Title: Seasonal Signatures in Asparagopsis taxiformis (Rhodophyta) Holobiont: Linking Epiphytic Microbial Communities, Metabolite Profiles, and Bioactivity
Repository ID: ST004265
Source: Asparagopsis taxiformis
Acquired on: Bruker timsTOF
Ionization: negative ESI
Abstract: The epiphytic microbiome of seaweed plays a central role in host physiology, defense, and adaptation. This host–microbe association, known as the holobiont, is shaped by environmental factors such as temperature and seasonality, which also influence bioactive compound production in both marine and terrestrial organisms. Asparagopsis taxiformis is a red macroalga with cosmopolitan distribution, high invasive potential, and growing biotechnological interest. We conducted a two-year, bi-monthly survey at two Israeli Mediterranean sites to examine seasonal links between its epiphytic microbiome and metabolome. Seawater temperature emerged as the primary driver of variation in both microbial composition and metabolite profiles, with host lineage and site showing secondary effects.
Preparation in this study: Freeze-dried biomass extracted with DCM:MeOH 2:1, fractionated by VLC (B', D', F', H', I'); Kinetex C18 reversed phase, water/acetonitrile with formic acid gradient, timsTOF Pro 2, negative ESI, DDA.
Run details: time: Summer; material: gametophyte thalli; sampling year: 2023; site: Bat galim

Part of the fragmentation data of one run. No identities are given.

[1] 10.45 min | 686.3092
312.2906;52
496.2837;16
641.5744;100
642.5751;34

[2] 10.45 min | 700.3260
126.9050;8
312.2894;43
367.3582;40
368.3622;36
369.3640;10
456.2686;13
476.2704;14
496.2842;10
538.3002;6
641.5745;100
641.6035;8
642.5764;38

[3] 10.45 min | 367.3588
306.2005;3
367.3590;100

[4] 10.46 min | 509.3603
509.2646;100

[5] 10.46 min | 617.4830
283.9946;9
363.1873;100
364.1876;28
365.1799;9
531.3729;87
532.3521;9
532.3762;16
601.4480;46
602.4555;34
603.4539;17
617.4891;12

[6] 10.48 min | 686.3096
312.2913;32
313.2922;16
476.2785;19
641.5496;27
641.5757;100
642.5767;21

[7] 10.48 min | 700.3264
312.2923;62
313.2956;19
367.3579;29
368.3636;34
369.3657;8
476.2765;11
496.2790;6
516.2987;5
616.6049;5
641.5753;100
642.5709;17

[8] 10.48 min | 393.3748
297.2805;26
393.3725;100

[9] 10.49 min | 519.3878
387.2785;4
473.3853;100
474.3901;39
475.3850;4

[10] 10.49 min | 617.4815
363.1862;100
364.1837;22
365.1766;12
531.3714;98
532.3735;50
601.4515;96
602.4537;32
603.4561;16
617.4875;37

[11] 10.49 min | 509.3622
363.1897;100

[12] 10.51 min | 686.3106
312.2884;44
313.2962;24
357.2831;16
426.2814;14
496.2845;21
641.5735;100
642.5789;57

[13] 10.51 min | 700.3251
269.2450;6
312.2916;34
312.6905;8
313.2976;12
367.3611;26
368.3618;43
440.7042;6
456.2683;8
476.2751;6
496.2810;9
514.8878;6
516.2918;13
641.5713;100
642.5765;30
698.6112;7

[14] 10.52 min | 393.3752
393.3737;100
393.8207;12

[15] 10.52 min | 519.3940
473.3860;100
474.3874;48
475.3741;8

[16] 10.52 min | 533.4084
126.9056;3
457.3534;2
473.3858;100
474.3890;34
475.3870;5

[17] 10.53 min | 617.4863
167.0091;10
363.1845;100
364.1877;22
365.1872;10
531.3738;51
532.3773;42
533.3749;17
601.4532;74
602.4568;47
603.4562;20
617.4846;43

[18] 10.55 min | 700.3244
199.1671;6
253.2159;8
294.3469;6
312.2910;55
313.2924;6
367.3584;9
368.3640;28
476.2778;6
496.2853;6
497.2853;7
516.2931;7
641.5425;11
641.5726;100
642.5770;28
643.5756;5

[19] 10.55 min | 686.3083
312.2936;36
313.2948;17
641.5715;100
642.5675;29
642.5838;23

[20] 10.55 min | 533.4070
126.9061;2
219.0903;2
473.3846;100
474.3870;33
475.3894;8

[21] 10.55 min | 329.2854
283.2669;5
295.2478;2
311.2768;11
313.2591;7
314.2592;5
329.2878;100

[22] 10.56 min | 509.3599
434.2701;100

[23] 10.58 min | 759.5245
161.1021;28
199.1712;10
227.2021;75
235.0842;27
253.2194;100
254.2224;14
281.2495;26
329.2902;29
463.2926;17
489.3132;23
699.4922;10
759.5140;34

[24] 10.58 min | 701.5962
227.2013;8
305.0032;8
312.2920;35
313.2913;7
405.0406;6
476.2776;10
496.2809;6
516.2836;7
641.5728;100
642.5754;46
643.5776;16

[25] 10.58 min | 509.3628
365.1832;100

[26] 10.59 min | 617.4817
363.1859;79
364.1890;27
531.3721;100
532.3757;30
533.3687;23
533.3886;11
570.5144;8
601.4485;61
602.4513;40
617.4865;21

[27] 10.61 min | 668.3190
255.2304;56
339.3282;100
533.3519;64

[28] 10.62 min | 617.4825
363.1862;74
364.1870;47
365.1848;13
531.3750;100
532.3747;47
570.5063;30
601.4521;67
602.4521;59
617.4751;12

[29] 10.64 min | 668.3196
126.9055;100
339.3232;63
339.3263;63
533.3461;77
533.3631;53
604.4462;63
620.4957;75
621.4782;51

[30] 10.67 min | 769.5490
126.9050;100
255.2317;15
294.1737;7
769.5464;73

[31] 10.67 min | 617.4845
363.1843;100
364.1903;25
365.1788;15
531.3690;35
532.3724;32
533.3768;8
570.5128;20
571.5115;9
582.4738;8
601.4518;68
602.4507;36
603.4453;8
617.4818;38

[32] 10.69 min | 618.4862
363.1865;74
364.1856;20
531.3722;100
532.3745;32
533.3755;32
534.3793;8
570.5092;12
601.4507;58
602.4550;46
603.4574;15
618.4871;29

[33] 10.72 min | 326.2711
325.1853;100

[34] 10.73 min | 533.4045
219.0888;3
457.3468;3
473.3569;2
473.3858;100
474.3875;43
475.3893;6

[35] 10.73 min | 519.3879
457.3588;5
473.3857;100
474.2828;7
474.3889;39
475.3849;9

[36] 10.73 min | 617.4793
255.2359;8
363.1841;80
364.1854;15
365.1835;8
481.2496;8
531.3742;82
532.3711;30
570.5140;17
601.4503;100
602.4562;23
603.4509;11
617.4808;29

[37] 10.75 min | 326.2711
232.8795;100

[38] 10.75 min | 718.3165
126.9063;13
312.2901;100
313.2956;14

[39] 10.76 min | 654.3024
107.9886;7
112.9865;37
118.9919;23
162.9838;100
163.9867;8
312.2903;64

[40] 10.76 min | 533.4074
457.3546;4
473.3852;100
473.4133;2
474.3871;41
475.3865;6

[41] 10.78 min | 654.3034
112.9865;7
118.9927;53
126.9041;6
162.9831;100
312.2918;32
313.2933;10
386.3050;4
484.3042;4
531.0950;5
534.3005;5

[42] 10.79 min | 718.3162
312.2896;100

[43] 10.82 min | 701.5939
180.0390;3
312.2850;5
312.2957;6
641.5344;6
641.5719;100
641.6260;4
642.5739;60
643.5479;3
643.5810;13

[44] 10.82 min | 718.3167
247.0454;8
312.2921;100
313.2991;10
699.5580;8

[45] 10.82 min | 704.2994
429.7842;11
641.5652;16
642.5771;100
643.5754;56
644.5706;14
702.5430;11

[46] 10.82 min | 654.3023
112.9846;11
118.9922;35
162.9825;100
195.0246;14
312.2913;47
313.2964;14
617.4813;12

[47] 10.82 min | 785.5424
126.9043;22
141.0179;9
253.2183;100
254.2206;22
255.2244;4
463.2878;5
489.3078;24
490.3083;8
491.3160;4
531.3574;7
531.3751;6
532.3632;6
725.5106;8
726.5301;6
726.5349;6
769.6432;9

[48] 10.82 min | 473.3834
219.0891;11
387.2730;9
388.2756;5
457.3578;11
473.3846;100

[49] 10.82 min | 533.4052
219.0888;3
473.3850;100
474.3882;35
475.3869;7

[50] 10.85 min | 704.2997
312.2926;13
641.5615;14
642.5787;100
643.5788;37
644.5753;18

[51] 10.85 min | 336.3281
336.3276;100

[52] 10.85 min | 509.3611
363.1870;100
386.3356;52

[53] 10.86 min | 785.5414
126.9049;14
253.0940;3
253.2177;100
254.2206;19
281.2475;3
489.3087;23
531.3729;8
532.3564;4
532.3870;4
700.5551;4
725.5132;7
725.5280;9
726.5145;6
769.6424;6

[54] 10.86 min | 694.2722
126.9044;100
365.3328;35

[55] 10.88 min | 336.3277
336.3047;2
336.3271;100

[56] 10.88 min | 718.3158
126.9034;3
141.0181;4
284.2977;4
312.2911;100
313.2979;16
314.2961;4
514.2660;3
522.2244;3

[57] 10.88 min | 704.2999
126.9058;9
165.0560;10
312.2910;35
641.5746;24
642.5776;100
643.5817;90
644.5751;14

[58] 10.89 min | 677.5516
677.4479;100

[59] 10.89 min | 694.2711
174.8391;90
355.3453;86
648.6376;100

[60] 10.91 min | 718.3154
126.9055;4
312.2928;100
313.2944;25
314.2987;4

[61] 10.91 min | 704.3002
312.2890;31
312.3000;9
313.2940;8
492.2718;9
641.5618;11
641.5804;10
642.5759;100
643.5739;33
644.5601;16

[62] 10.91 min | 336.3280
260.9827;4
336.3288;100

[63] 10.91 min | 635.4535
101.0244;51
113.0258;46
119.0362;100
161.0476;38
179.0559;62
221.1566;31
576.4440;31
635.4486;51
